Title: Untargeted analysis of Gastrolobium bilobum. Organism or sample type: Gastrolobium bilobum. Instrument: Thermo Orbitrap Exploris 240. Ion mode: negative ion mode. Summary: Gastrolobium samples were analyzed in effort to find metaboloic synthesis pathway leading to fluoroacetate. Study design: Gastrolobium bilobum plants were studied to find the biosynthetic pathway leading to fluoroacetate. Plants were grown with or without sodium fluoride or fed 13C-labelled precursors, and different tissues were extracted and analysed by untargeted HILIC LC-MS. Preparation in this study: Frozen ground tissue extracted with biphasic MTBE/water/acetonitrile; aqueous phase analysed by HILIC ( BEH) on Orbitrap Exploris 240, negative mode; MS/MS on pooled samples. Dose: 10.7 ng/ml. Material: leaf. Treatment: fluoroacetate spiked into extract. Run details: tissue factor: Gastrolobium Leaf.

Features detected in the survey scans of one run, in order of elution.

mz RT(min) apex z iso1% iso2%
418.2197 0.19 3.6e5 1 18 -
121.0295 0.19 2.5e5 - - -
311.2228 0.19 1.8e5 - - -
249.9984 0.19 1.6e5 - - -
449.2787 0.19 1.6e5 1 23 50
312.9940 0.19 1.5e5 - - -
449.3239 0.19 1.4e5 - - -
499.1716 0.19 1.3e5 - - -
420.2886 0.19 1.3e5 - - -
267.0662 0.19 1.2e5 - - -
446.3127 0.19 1.2e5 - - -
432.3328 0.19 1.1e5 - - -
406.3093 0.19 1.0e5 - - -
492.2929 0.19 1.0e5 - - -
169.0506 0.19 9.7e4 - - -
247.1189 0.19 9.4e4 - - -
434.2149 0.19 9.1e4 - - -
391.2007 0.19 7.5e4 - - -
605.3566 0.19 7.1e4 - - -
401.2660 0.19 6.3e4 - - -
283.1551 0.19 6.1e4 - - -
174.9818 0.19 5.1e4 - - -
470.1150 0.19 4.9e4 - - -
337.1731 0.19 3.8e5 - - -
433.3282 0.19 3.6e5 - - -
299.1500 0.19 2.7e5 - - -
416.3383 0.19 2.5e5 1 30 -
209.1547 0.19 2.4e5 - - -
320.1827 0.19 2.3e5 - - -
274.1772 0.19 1.9e5 - - -
200.1041 0.19 1.2e5 - - -
310.1540 0.19 1.1e5 - - -
206.0822 0.19 1.0e5 - - -
199.0612 0.19 9.7e4 - - -
316.1402 0.19 9.2e4 - - -
255.1602 0.19 8.9e4 - - -
237.9639 0.19 7.2e4 - - -
315.0511 0.19 6.6e4 - - -
447.1661 0.19 6.5e4 - - -
307.0798 0.19 6.1e4 - - -
